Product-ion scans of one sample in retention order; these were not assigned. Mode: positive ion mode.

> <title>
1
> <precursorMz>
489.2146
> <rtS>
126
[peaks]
  mz 147.020 abund 11
  mz 165.030 abund 6
  mz 175.016 abund 3
  mz 321.028 abund 31
  mz 377.091 abund 83
  mz 433.154 abund 58
  mz 443.334 abund 100
  mz 489.216 abund 54

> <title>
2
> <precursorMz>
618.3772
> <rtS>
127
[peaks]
  mz 88.076 abund 1
  mz 88.113 abund 23
  mz 119.085 abund 1
  mz 531.272 abund 4
  mz 589.325 abund 25
  mz 618.377 abund 100

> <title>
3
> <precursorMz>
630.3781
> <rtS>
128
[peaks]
  mz 100.113 abund 4
  mz 119.085 abund 8
  mz 397.199 abund 4
  mz 531.274 abund 24
  mz 559.167 abund 3
  mz 618.181 abund 10
  mz 618.375 abund 100
  mz 630.377 abund 94

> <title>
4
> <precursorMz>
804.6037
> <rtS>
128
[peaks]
  mz 133.085 abund 3
  mz 177.111 abund 2
  mz 221.138 abund 1
  mz 531.273 abund 2
  mz 591.358 abund 11
  mz 618.377 abund 3
  mz 630.378 abund 11
  mz 787.574 abund 1
  mz 804.604 abund 100

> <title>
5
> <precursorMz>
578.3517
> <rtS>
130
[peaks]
  mz 119.085 abund 21
  mz 120.089 abund 11
  mz 133.064 abund 4
  mz 184.073 abund 15
  mz 263.126 abund 4
  mz 264.131 abund 4
  mz 398.204 abund 3
  mz 399.204 abund 3
  mz 435.156 abund 4
  mz 518.364 abund 9
  mz 532.274 abund 7
  mz 533.279 abund 47
  mz 536.369 abund 100

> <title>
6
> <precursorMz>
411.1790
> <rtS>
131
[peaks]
  mz 133.066 abund 14
  mz 149.023 abund 100
  mz 167.034 abund 12
  mz 209.082 abund 3
  mz 215.102 abund 4
  mz 279.158 abund 13
  mz 310.186 abund 15
  mz 328.188 abund 5
  mz 337.271 abund 15
  mz 346.188 abund 5
  mz 351.230 abund 7
  mz 391.215 abund 8
  mz 391.246 abund 4
  mz 391.284 abund 34
  mz 411.180 abund 13

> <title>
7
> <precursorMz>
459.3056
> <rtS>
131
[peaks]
  mz 104.991 abund 1
  mz 240.094 abund 1
  mz 279.218 abund 2
  mz 315.233 abund 1
  mz 333.248 abund 11
  mz 341.231 abund 3
  mz 357.249 abund 1
  mz 375.262 abund 7
  mz 375.297 abund 3
  mz 377.264 abund 12
  mz 377.297 abund 1
  mz 391.282 abund 1
  mz 399.291 abund 4
  mz 399.323 abund 1
  mz 411.308 abund 1
  mz 417.306 abund 2
  mz 417.322 abund 1
  mz 417.348 abund 3
  mz 459.306 abund 100

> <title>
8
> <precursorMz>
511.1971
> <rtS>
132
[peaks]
  mz 184.072 abund 5
  mz 185.077 abund 1
  mz 333.245 abund 2
  mz 377.264 abund 1
  mz 455.133 abund 28
  mz 459.306 abund 11
  mz 473.144 abund 1
  mz 493.347 abund 2
  mz 509.575 abund 1
  mz 511.197 abund 100

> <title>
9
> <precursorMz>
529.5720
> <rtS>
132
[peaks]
  mz 184.073 abund 5
  mz 341.305 abund 4
  mz 455.134 abund 34
  mz 459.305 abund 5
  mz 470.301 abund 5
  mz 471.283 abund 9
  mz 511.195 abund 100
  mz 511.358 abund 22

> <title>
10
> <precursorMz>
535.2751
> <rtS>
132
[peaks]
  mz 119.085 abund 3
  mz 133.064 abund 3
  mz 263.128 abund 6
  mz 342.308 abund 6
  mz 378.091 abund 3
  mz 397.199 abund 5
  mz 411.179 abund 5
  mz 433.152 abund 6
  mz 434.156 abund 13
  mz 472.294 abund 16
  mz 511.199 abund 4
  mz 530.381 abund 5
  mz 531.164 abund 7
  mz 531.272 abund 100
  mz 531.378 abund 35
  mz 535.277 abund 15

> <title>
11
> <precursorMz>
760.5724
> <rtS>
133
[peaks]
  mz 133.086 abund 4
  mz 177.111 abund 2
  mz 499.281 abund 10
  mz 503.308 abund 1
  mz 547.331 abund 12
  mz 553.254 abund 31
  mz 558.352 abund 17
  mz 700.418 abund 1
  mz 743.554 abund 1
  mz 758.120 abund 1
  mz 760.577 abund 100

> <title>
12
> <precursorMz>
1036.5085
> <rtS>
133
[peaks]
  mz 499.275 abund 3
  mz 531.272 abund 27
  mz 546.345 abund 4
  mz 547.334 abund 20
  mz 548.299 abund 14
  mz 548.353 abund 5
  mz 553.253 abund 15
  mz 558.355 abund 7
  mz 760.574 abund 100
  mz 1036.514 abund 10

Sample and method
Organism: Mus musculus
Time: 10 months
Treatment: maternal control diet, no BPA
Material: plasma
Data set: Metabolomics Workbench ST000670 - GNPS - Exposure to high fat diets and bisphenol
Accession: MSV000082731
